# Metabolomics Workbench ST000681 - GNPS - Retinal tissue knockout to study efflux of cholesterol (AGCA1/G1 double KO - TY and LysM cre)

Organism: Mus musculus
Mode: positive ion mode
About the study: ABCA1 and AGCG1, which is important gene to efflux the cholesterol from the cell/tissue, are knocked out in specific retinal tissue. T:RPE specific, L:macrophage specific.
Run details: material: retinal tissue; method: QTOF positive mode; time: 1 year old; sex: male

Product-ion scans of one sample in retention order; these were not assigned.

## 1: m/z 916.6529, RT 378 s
- > 30 %: 725.5535; 808.5889; 858.6031; 866.5800
- 10–30 %: 184.0732; 916.6566
- ≤ 10 %: 681.5728

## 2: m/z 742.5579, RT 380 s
- > 30 %: 575.5056; 601.5101; 716.5578
- 10–30 %: 184.0727; 599.5021; 600.5063
- ≤ 10 %: 313.2733; 314.2776; 315.2800

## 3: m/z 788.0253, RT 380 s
- > 30 %: 579.5355
- ≤ 10 %: 184.0720; 185.0761; 253.2531; 327.2904; 603.5365

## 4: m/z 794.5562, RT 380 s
- > 30 %: 579.5368; 653.5461; 787.5958; 788.5982
- 10–30 %: 184.0728; 603.5361; 605.5524; 625.5203; 651.5297
- ≤ 10 %: 185.0755; 186.0769; 647.5052; 652.5281; 736.5754

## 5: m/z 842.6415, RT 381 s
- > 30 %: 784.5853
- 10–30 %: 184.0728; 657.5737
- ≤ 10 %: 653.5372; 656.5714; 701.5422; 783.4929; 794.5822

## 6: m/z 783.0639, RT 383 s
- > 30 %: 579.5360
- 10–30 %: 184.0723; 746.5731; 751.5503
- ≤ 10 %: 185.0766; 327.2906; 610.5280

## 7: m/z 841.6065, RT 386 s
- > 30 %: 655.5677; 656.5710
- ≤ 10 %: 675.5404; 699.5308; 700.5400

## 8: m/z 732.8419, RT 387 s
- > 30 %: 184.0724
- 10–30 %: 185.0751
- ≤ 10 %: 124.9992; 714.6008; 730.2744

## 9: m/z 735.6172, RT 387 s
- > 30 %: 184.0720; 185.0739
- 10–30 %: 733.2314
- ≤ 10 %: 86.0966; 124.9990; 184.8549; 184.9642; 478.3268; 479.3324; 496.3388; 497.3429; 552.5056; 732.6121

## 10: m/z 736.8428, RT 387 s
- > 30 %: 184.0723; 185.0748
- 10–30 %: 186.0766
- ≤ 10 %: 86.0969; 124.9993; 497.3431; 734.2324

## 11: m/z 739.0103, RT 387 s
- > 30 %: 184.0730; 185.0757; 736.5790
- 10–30 %: 186.0772
- ≤ 10 %: 124.9988

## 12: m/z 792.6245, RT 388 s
- > 30 %: 651.5328; 734.5712
- 10–30 %: 184.0730; 637.5212; 778.5417
- ≤ 10 %: 579.5324; 607.5593

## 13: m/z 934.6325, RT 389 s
- > 30 %: 834.6030; 934.6347
- 10–30 %: 184.0728
- ≤ 10 %: 734.5688; 792.5926

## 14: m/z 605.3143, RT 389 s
- > 30 %: 575.3094; 605.3159
- 10–30 %: 117.0120
- ≤ 10 %: 347.1660; 403.2422

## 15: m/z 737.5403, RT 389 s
- > 30 %: 184.0731; 185.0762; 732.6134
- 10–30 %: 186.0776
- ≤ 10 %: 124.9998; 187.0797; 735.2261

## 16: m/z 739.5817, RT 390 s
- > 30 %: 184.0731; 737.5821
- 10–30 %: 185.0760; 186.0774; 739.5863
- ≤ 10 %: 187.0801

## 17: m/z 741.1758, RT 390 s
- > 30 %: 737.5797; 739.5854
- 10–30 %: 184.0722
- ≤ 10 %: 185.0764; 186.0771; 187.0833; 600.5092

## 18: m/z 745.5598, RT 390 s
- > 30 %: 184.0732; 601.5206; 734.5727; 742.5682
- 10–30 %: 735.5692
- ≤ 10 %: 185.0762; 551.5031; 573.4886; 604.5283; 697.4785

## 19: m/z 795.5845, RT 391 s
- > 30 %: 579.5345; 756.5537
- 10–30 %: 573.4824; 697.4778
- ≤ 10 %: 184.0729; 551.5040; 734.5729; 737.5800; 761.5904; 778.5576

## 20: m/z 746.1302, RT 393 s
- > 30 %: 311.2581; 674.5109
- 10–30 %: 184.0735; 364.2613; 533.4910; 607.5111
- ≤ 10 %: 185.0761; 279.2686; 434.2662; 703.4575; 734.5700; 735.5800

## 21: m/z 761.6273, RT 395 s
- > 30 %: 184.0717; 185.0737
- 10–30 %: 124.9989; 759.1641
- ≤ 10 %: 86.0967; 184.8551; 184.9645; 496.3398; 497.3431; 505.3469; 523.3576; 578.5217

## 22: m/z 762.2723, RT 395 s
- > 30 %: 184.0721; 185.0748
- 10–30 %: 186.0766
- ≤ 10 %: 124.9991; 760.1647

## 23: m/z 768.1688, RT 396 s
- > 30 %: 184.0725; 627.5340; 762.5935
- 10–30 %: 185.0755
- ≤ 10 %: 124.9995; 186.0765; 579.5322; 761.5952

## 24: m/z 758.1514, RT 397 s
- > 30 %: 184.0733
- 10–30 %: 751.5477
- ≤ 10 %: 185.0767; 610.5289

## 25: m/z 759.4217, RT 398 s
- > 30 %: 184.0732; 757.6248
- 10–30 %: 185.0757
- ≤ 10 %: 186.0771; 610.5320; 751.5461

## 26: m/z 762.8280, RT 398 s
- > 30 %: 184.0732; 185.0760
- 10–30 %: 186.0776
- ≤ 10 %: 124.9998; 758.6299; 759.6274; 760.1628; 760.5843

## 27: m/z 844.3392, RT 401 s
- > 30 %: 786.6009; 838.6149
- 10–30 %: 184.0724; 703.5537; 834.5960; 835.6035; 836.6069
- ≤ 10 %: 185.0750; 186.0773; 653.5468; 761.5900; 837.6052

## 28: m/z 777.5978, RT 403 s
- > 30 %: 184.0733; 635.5414; 636.5447
- 10–30 %: 387.2892; 388.2925
- ≤ 10 %: 390.2743; 391.2823

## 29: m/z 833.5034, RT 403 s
- > 30 %: 184.0731; 636.5455; 650.5206; 774.5142; 777.5665; 777.6443
- 10–30 %: 810.6039
- ≤ 10 %: 387.2913; 388.2925; 466.2716; 635.5405; 649.5184; 773.5075; 776.5648

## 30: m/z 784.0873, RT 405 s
- > 30 %: 627.5360; 768.5617
- ≤ 10 %: 184.0741

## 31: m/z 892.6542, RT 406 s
- > 30 %: 860.6186
- 10–30 %: 184.0743; 834.6029
- ≤ 10 %: 810.6028; 892.6588

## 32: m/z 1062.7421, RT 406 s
- > 30 %: 834.5978; 860.6154; 1062.7483
- 10–30 %: 184.0736; 892.6575
- ≤ 10 %: 810.6038; 832.5115

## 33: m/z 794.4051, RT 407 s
- > 30 %: 651.5349; 652.5387; 653.5408
- ≤ 10 %: 341.3061; 342.3104; 354.2803; 655.2148; 792.0287

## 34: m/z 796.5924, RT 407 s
- > 30 %: 653.5426
- 10–30 %: 652.5403; 655.5476
- ≤ 10 %: 651.5359; 654.5466; 794.5597

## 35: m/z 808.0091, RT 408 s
- > 30 %: 653.5429; 655.5495; 796.5686
- 10–30 %: 652.5403; 654.5477
- ≤ 10 %: 184.0731; 651.5417; 794.5639

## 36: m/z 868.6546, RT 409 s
- > 30 %: 810.6026
- 10–30 %: 184.0737; 832.5860; 868.6569
- ≤ 10 %: 649.5168; 727.5670; 773.5114; 809.5837; 809.6478

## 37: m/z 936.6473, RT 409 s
- > 30 %: 810.6039; 936.6503
- 10–30 %: 184.0739; 868.6553
- ≤ 10 %: 727.5636; 832.5861

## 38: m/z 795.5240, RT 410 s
- > 30 %: 654.5434
- 10–30 %: 652.5375; 653.5419

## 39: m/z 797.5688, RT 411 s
- > 30 %: 654.5453; 795.5662
- 10–30 %: 608.5668; 628.5319; 652.5353; 653.5398; 656.5521
- ≤ 10 %: 184.0729; 607.5640; 655.5470

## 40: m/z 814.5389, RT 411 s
- > 30 %: 814.5424
- 10–30 %: 673.5177; 771.4951
- ≤ 10 %: 164.0076; 184.0728; 185.0760; 186.0760; 608.5665; 628.5414; 629.5494; 651.5339; 654.5456; 656.5531; 797.5824

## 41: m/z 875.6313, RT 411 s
- > 30 %: 651.5338; 673.5112; 814.5380; 814.6157; 875.6226
- 10–30 %: 771.4943; 774.5427
- ≤ 10 %: 184.0719; 629.5479; 744.5936

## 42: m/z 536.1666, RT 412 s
- > 30 %: 299.0615; 503.1076; 536.1656
- 10–30 %: 281.0511; 344.9746; 359.0278; 415.0369; 519.1334
- ≤ 10 %: 149.0437; 167.0542; 223.0645; 225.0425; 239.0957; 283.0305

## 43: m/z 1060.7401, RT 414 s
- > 30 %: 836.6163
- 10–30 %: 184.0725; 1060.7385
- ≤ 10 %: 651.5378

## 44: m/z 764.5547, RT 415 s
- > 30 %: 623.5190; 750.5477
- 10–30 %: 184.0736; 359.2596; 387.2893; 392.2917; 579.5342; 609.5267; 746.6040
- ≤ 10 %: 361.2761; 378.2777; 390.2769; 482.2676

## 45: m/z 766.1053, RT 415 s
- > 30 %: 623.5184; 707.5003; 764.5781
- 10–30 %: 579.5327; 625.5228; 750.5439
- ≤ 10 %: 146.9812; 184.0729; 279.2667; 387.2895; 561.5275; 583.5049; 609.5243; 746.6085

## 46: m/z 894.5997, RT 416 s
- > 30 %: 806.5721
- 10–30 %: 184.0726; 651.5356; 665.5508; 753.5823; 774.6027; 836.6159; 894.5990
- ≤ 10 %: 748.6129; 763.4674; 806.4976

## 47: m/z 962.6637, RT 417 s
- > 30 %: 962.6653
- 10–30 %: 184.0728; 806.5718
- ≤ 10 %: 651.5363; 665.5513; 748.6115; 753.5825; 774.5983; 836.6125; 894.6031; 959.5876

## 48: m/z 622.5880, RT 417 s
- > 30 %: 59.0623; 262.2530; 546.5238; 586.5175; 622.5882
- ≤ 10 %: 250.2529; 280.2624; 528.5011; 528.5265; 586.4207

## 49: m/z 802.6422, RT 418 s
- > 30 %: 627.5369; 744.5912; 790.5386
- 10–30 %: 184.0729; 413.3039; 649.5168; 747.4936
- ≤ 10 %: 341.3047; 390.2736; 605.5535; 661.5538; 734.5695; 768.5613

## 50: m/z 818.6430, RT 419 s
- > 30 %: 184.0729; 744.5928; 760.5897; 790.5363; 802.6003
- 10–30 %: 627.5333; 677.5518; 762.5966
- ≤ 10 %: 413.3062; 633.5797; 649.5195; 734.5727; 747.4927; 790.6323

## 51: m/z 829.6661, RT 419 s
- > 30 %: 760.5854; 818.6133
- 10–30 %: 184.0725; 677.5489; 829.6743
- ≤ 10 %: 633.5798; 744.5906; 762.5939; 771.6085; 790.5379; 802.5942

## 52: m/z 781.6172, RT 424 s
- > 30 %: 385.2746; 392.2926
- 10–30 %: 294.3163; 307.2992; 635.5342; 781.6064
- ≤ 10 %: 312.3272; 354.2812; 448.3192; 466.3286; 598.5534; 722.5491; 758.5557; 776.5621

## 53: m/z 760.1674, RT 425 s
- > 30 %: 184.0734; 752.5613
- 10–30 %: 185.0758; 364.2610; 389.3062
- ≤ 10 %: 611.5405; 742.6294

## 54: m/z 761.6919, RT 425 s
- > 30 %: 184.0733
- 10–30 %: 185.0761; 752.5528
- ≤ 10 %: 186.0786; 742.6379; 759.6401

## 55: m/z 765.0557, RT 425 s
- > 30 %: 184.0734; 185.0762; 761.6267; 762.6032
- 10–30 %: 186.0776; 760.6370
- ≤ 10 %: 124.9995; 752.5599; 760.5622

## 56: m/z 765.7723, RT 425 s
- > 30 %: 184.0734; 185.0764
- 10–30 %: 186.0777
- ≤ 10 %: 187.0802; 760.6389; 761.6177; 762.6086; 763.1734

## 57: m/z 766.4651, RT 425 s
- > 30 %: 184.0734; 185.0766; 186.0781
- ≤ 10 %: 187.0808; 625.5325; 763.1642; 764.6108

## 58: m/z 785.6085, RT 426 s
- > 30 %: 579.5359; 601.5171; 725.5114; 726.5138; 765.6122; 766.6131
- 10–30 %: 146.9812; 184.0732; 602.5186
- ≤ 10 %: 580.5371; 783.0856

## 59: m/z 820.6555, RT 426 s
- > 30 %: 762.6009; 785.5897
- 10–30 %: 184.0729; 679.5657; 784.5850
- ≤ 10 %: 601.5172; 602.5190; 725.5065; 726.5112

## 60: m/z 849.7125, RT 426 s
- > 30 %: 838.6340
- 10–30 %: 184.0733; 762.6025
- ≤ 10 %: 791.6314

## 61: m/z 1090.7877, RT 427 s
- > 30 %: 838.6337; 1090.7800
- 10–30 %: 762.5983; 849.6324
- ≤ 10 %: 184.0724; 790.6359; 791.6263

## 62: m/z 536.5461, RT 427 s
- > 30 %: 264.2696; 265.2711; 516.5147
- 10–30 %: 266.2756
- ≤ 10 %: 252.2724; 253.2709; 283.2807; 284.2902; 518.5104; 518.5320

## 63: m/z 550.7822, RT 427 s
- > 30 %: 264.2704; 265.2728; 536.5300
- 10–30 %: 266.2769; 516.5149
- ≤ 10 %: 252.2697; 253.2742; 254.2803; 282.2779; 283.2783; 284.2871; 518.5276

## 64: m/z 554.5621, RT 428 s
- > 30 %: 265.2728; 536.5342
- 10–30 %: 264.2694; 266.2762
- ≤ 10 %: 253.2735; 282.2816; 283.2838; 284.2858; 506.5229; 516.5172; 518.5233; 534.5292

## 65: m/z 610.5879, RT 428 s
- > 30 %: 536.5305; 574.5177
- 10–30 %: 264.2703; 265.2717; 266.2729; 554.5394
- ≤ 10 %: 59.0622; 252.2671; 283.2776; 283.2939; 518.5221; 534.5356; 610.5904

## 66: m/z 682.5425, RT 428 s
- > 30 %: 536.5318; 574.5167
- 10–30 %: 264.2699; 265.2720; 554.5460; 610.5953
- ≤ 10 %: 266.2748; 284.2811; 337.2685; 361.2770; 506.5187; 518.5071; 518.5302; 665.5187

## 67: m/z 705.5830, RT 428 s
- > 30 %: 536.5292; 564.5428; 574.5192
- ≤ 10 %: 264.2688; 265.2727; 266.2724; 361.2765; 518.5123; 554.5404; 554.5632; 563.5370; 610.5861; 682.5400; 682.6246

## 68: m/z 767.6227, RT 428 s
- > 30 %: 613.5571; 754.5722
- 10–30 %: 362.2754; 564.5421
- ≤ 10 %: 361.2758; 363.2810; 392.2913; 393.2982; 394.2971; 536.5332; 574.5185; 705.5712; 767.6232

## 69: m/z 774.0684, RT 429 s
- > 30 %: 613.5549; 754.5722
- 10–30 %: 705.5627
- ≤ 10 %: 184.0751; 361.2736; 362.2831; 363.2825; 392.2947; 393.2965; 564.5449; 731.4991; 767.5728; 767.6069; 767.6359

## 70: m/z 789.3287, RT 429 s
- > 30 %: 184.0727
- 10–30 %: 185.0746; 787.1086
- ≤ 10 %: 86.0973; 124.9995; 184.8563; 184.9612; 524.3729; 525.3763; 606.5535

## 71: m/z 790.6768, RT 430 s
- > 30 %: 184.0725; 185.0750
- 10–30 %: 186.0767; 788.1039
- ≤ 10 %: 86.0971; 124.9994; 525.3718; 526.3763; 728.5638

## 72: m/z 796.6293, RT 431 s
- > 30 %: 184.0727; 790.6231
- 10–30 %: 185.0755; 655.5610; 788.6166
- ≤ 10 %: 186.0764

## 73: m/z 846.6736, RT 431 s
- > 30 %: 788.6157
- 10–30 %: 184.0728; 846.6700
- ≤ 10 %: 790.6174; 796.6040

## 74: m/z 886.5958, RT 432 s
- > 30 %: 788.6159
- 10–30 %: 846.6700; 886.5862
- ≤ 10 %: 184.0723

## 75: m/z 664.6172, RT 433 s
- > 30 %: 279.1149; 605.3143
- 10–30 %: 223.0518; 271.2076; 335.1790; 339.2896; 658.5429; 664.6226
- ≤ 10 %: 215.1416; 297.1259; 337.2756; 343.0879; 417.1626; 493.1914

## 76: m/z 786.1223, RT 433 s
- > 30 %: 184.0735; 387.2914; 637.5581; 778.5796
- 10–30 %: 392.2937
- ≤ 10 %: 185.0760; 294.3152; 307.2980

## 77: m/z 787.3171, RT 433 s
- > 30 %: 184.0731; 637.5554
- 10–30 %: 185.0761; 387.2883; 778.5754; 785.6546
- ≤ 10 %: 186.0761; 392.2920; 762.6063; 768.6533; 784.5756

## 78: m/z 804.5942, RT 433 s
- > 30 %: 786.6498; 787.6580; 800.5607
- 10–30 %: 757.5146; 804.5924
- ≤ 10 %: 184.0736; 580.5388; 637.5536; 659.5498; 663.5690; 778.5754; 788.6212; 789.6210; 790.6229

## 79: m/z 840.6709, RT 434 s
- > 30 %: 184.0735; 814.6358
- ≤ 10 %: 655.5586

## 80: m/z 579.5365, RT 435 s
- > 30 %: 515.4140; 579.5353
- 10–30 %: 329.2161; 532.4414
- ≤ 10 %: 143.0154; 253.2523; 262.2524; 263.2570; 301.1417; 347.2241; 561.5398

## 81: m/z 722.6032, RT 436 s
- > 30 %: 581.5414
- 10–30 %: 579.5353; 580.5393
- ≤ 10 %: 515.4099

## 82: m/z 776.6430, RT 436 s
- > 30 %: 184.0730; 361.2743; 385.2741; 392.2928; 635.5375; 752.5617
- 10–30 %: 611.5417; 733.5161
- ≤ 10 %: 294.3136; 307.3006; 466.3299; 508.2840; 613.5570; 774.1188

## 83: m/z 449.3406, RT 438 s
- > 30 %: 149.0230
- 10–30 %: 59.0625; 391.2866
- ≤ 10 %: 121.0286; 167.0332; 279.1602; 449.3358

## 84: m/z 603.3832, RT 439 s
- > 30 %: 149.0228; 391.2841
- 10–30 %: 279.1566; 449.3379
- ≤ 10 %: 167.0314

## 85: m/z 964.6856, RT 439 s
- > 30 %: 862.6348; 964.6824
- 10–30 %: 184.0727; 761.5849; 774.6536
- ≤ 10 %: 774.5498; 835.6602

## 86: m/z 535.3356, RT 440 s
- > 30 %: 149.0233; 535.3332
- ≤ 10 %: 59.0664; 147.1177; 149.1283; 235.0524; 264.2692; 265.2701; 282.2793; 283.2774; 291.1082; 291.1223; 329.1628; 533.6281

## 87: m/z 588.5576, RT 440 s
- > 30 %: 264.2690; 548.5422
- 10–30 %: 252.2690; 282.2802
- ≤ 10 %: 284.2949; 518.5289; 530.5305; 586.6637

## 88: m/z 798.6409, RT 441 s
- > 30 %: 655.5681; 796.5900
- 10–30 %: 657.5743
- ≤ 10 %: 656.5696; 780.5941

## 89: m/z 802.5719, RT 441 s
- > 30 %: 184.0729; 655.5674; 657.5720; 796.5848; 798.6002
- ≤ 10 %: 219.1742; 391.2875; 615.5342; 639.5749; 656.5765; 739.5199; 759.5297; 780.5964; 798.5214

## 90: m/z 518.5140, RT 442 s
- > 30 %: 151.0951; 518.5173
- 10–30 %: 159.0677
- ≤ 10 %: 89.0605; 107.0835; 133.0894; 319.2814; 333.2898; 381.3142

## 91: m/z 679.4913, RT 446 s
- > 30 %: 641.5128; 653.6566
- 10–30 %: 313.2766; 590.5402; 604.5026
- ≤ 10 %: 59.0620; 264.2718; 311.2361; 548.5455; 566.5549; 590.4836; 623.4847; 623.5114; 653.5440
